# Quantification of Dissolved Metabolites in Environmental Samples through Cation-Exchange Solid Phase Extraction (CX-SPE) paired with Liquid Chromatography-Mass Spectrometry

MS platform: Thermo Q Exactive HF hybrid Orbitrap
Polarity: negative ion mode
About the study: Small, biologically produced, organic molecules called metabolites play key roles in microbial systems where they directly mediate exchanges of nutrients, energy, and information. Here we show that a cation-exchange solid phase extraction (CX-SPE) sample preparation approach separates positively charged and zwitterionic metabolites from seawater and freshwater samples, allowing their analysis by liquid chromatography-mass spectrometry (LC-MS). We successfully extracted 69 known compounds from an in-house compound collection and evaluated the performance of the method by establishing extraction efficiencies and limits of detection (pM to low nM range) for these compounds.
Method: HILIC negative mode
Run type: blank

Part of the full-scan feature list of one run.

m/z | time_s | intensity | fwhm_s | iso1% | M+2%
122.024 | 748 | 6.3e4 | 17 | - | -
61.001 | 749 | 3.0e5 | 6 | - | -
227.002 | 749 | 6.5e4 | 10 | - | -
141.000 | 750 | 1.2e5 | 9 | - | -
120.994 | 750 | 7.1e4 | 12 | - | -
194.905 | 751 | 2.0e5 | 6 | - | -
178.933 | 751 | 5.0e4 | 22 | - | -
96.987 | 751 | 3.9e4 | 103 | - | -
242.997 | 752 | 1.5e5 | 10 | - | -
114.935 | 752 | 8.3e4 | 5 | - | -
215.093 | 755 | 4.7e4 | 7 | - | -
187.097 | 755 | 4.0e4 | 9 | - | -
94.997 | 756 | 4.7e4 | 47 | - | -
162.030 | 756 | 4.2e4 | 62 | - | -
61.028 | 757 | 7.0e4 | 8 | - | -
227.131 | 757 | 5.5e4 | 57 | - | -
246.898 | 757 | 4.1e4 | 76 | - | -
85.028 | 758 | 1.0e5 | 139 | - | -
177.040 | 758 | 8.7e4 | 30 | - | -
98.966 | 758 | 4.2e4 | 59 | - | -
216.089 | 759 | 9.5e4 | 9 | - | -
399.155 | 759 | 6.8e4 | 9 | - | -
135.030 | 759 | 6.1e4 | 15 | - | -
374.128 | 759 | 4.8e4 | 13 | - | -
158.072 | 759 | 4.7e4 | 26 | - | -
79.029 | 759 | 4.2e4 | 18 | - | -
255.100 | 759 | 4.2e4 | 27 | - | -
141.066 | 759 | 3.9e4 | 25 | - | -
416.145 | 760 | 3.0e5 | 10 | - | -
122.035 | 760 | 2.6e5 | 8 | - | -
187.062 | 760 | 1.3e5 | 20 | - | -
481.096 | 760 | 9.7e4 | 12 | - | -
228.089 | 760 | 7.2e4 | 7 | - | -
76.003 | 760 | 5.9e4 | 7 | - | -
200.057 | 760 | 5.6e4 | 12 | - | -
174.078 | 760 | 5.6e4 | 7 | - | -
241.084 | 760 | 5.1e4 | 12 | - | -
155.035 | 760 | 4.4e4 | 21 | - | -
182.047 | 760 | 4.3e4 | 18 | - | -
90.009 | 761 | 2.0e5 | 6 | - | -
391.123 | 761 | 1.4e5 | 11 | - | -
202.073 | 761 | 9.7e4 | 26 | - | -
397.113 | 761 | 9.5e4 | 14 | - | -
388.123 | 761 | 6.1e4 | 10 | - | -
503.078 | 761 | 6.1e4 | 11 | - | -
61.027 | 761 | 6.0e4 | 24 | - | -
176.082 | 761 | 4.8e4 | 22 | - | -
587.060 | 761 | 3.9e4 | 9 | - | -
375.132 | 762 | 3.1e5 | 11 | - | -
243.100 | 762 | 4.9e4 | 25 | - | -
172.051 | 762 | 4.1e4 | 30 | - | -
117.045 | 762 | 4.1e4 | 32 | - | -
415.142 | 762 | 4.1e4 | 8 | - | -
92.049 | 763 | 1.3e5 | 146 | - | -
129.018 | 763 | 6.3e4 | 36 | - | -
351.143 | 763 | 4.4e4 | 7 | - | -
215.010 | 764 | 5.3e4 | 21 | - | -
120.037 | 765 | 1.2e5 | 12 | - | -
141.000 | 766 | 1.3e5 | 13 | - | -
133.013 | 766 | 6.2e4 | 18 | - | -
143.026 | 766 | 5.7e4 | 9 | - | -
211.073 | 766 | 4.7e4 | 16 | - | -
191.019 | 766 | 4.1e4 | 47 | - | -
122.035 | 767 | 1.7e5 | 6 | - | -
102.026 | 767 | 1.2e5 | 13 | - | -
170.009 | 767 | 5.7e4 | 12 | - | -
226.994 | 767 | 5.6e4 | 11 | - | -
109.941 | 767 | 4.8e4 | 102 | - | -
192.998 | 768 | 8.9e4 | 13 | - | -
298.962 | 768 | 4.0e4 | 9 | - | -
124.001 | 769 | 5.2e4 | 31 | - | -
232.990 | 769 | 4.9e4 | 10 | - | -
61.996 | 770 | 3.1e5 | 20 | - | -
214.081 | 770 | 2.2e5 | 14 | - | -
61.002 | 771 | 1.7e5 | 4 | - | -
114.935 | 771 | 8.4e4 | 7 | - | -
122.071 | 772 | 4.1e4 | 33 | - | -
175.024 | 773 | 1.0e5 | 39 | - | -
428.850 | 773 | 4.3e4 | 39 | - | -
122.035 | 774 | 2.5e5 | 7 | - | -
94.004 | 774 | 6.3e4 | 19 | - | -
160.062 | 774 | 5.9e4 | 15 | - | -
154.976 | 774 | 4.3e4 | 11 | - | -
177.983 | 775 | 6.1e4 | 19 | - | -
145.013 | 775 | 4.9e4 | 36 | - | -
256.915 | 775 | 4.5e4 | 61 | - | -
146.965 | 776 | 1.9e5 | 91 | - | -
417.976 | 776 | 4.8e4 | 34 | - | -
127.896 | 776 | 4.3e4 | 87 | - | -
246.898 | 777 | 4.8e4 | 89 | - | -
78.973 | 777 | 4.7e4 | 11 | - | -
94.962 | 777 | 4.1e4 | 39 | - | -
199.073 | 779 | 4.8e4 | 15 | - | -
169.051 | 779 | 4.8e4 | 11 | - | -
242.105 | 779 | 4.4e4 | 9 | - | -
160.949 | 779 | 4.1e4 | 45 | - | -
90.009 | 780 | 2.9e5 | 5 | - | -
175.062 | 780 | 2.7e5 | 4 | - | -
186.078 | 780 | 2.3e5 | 9 | - | -
147.067 | 780 | 2.2e5 | 5 | - | -
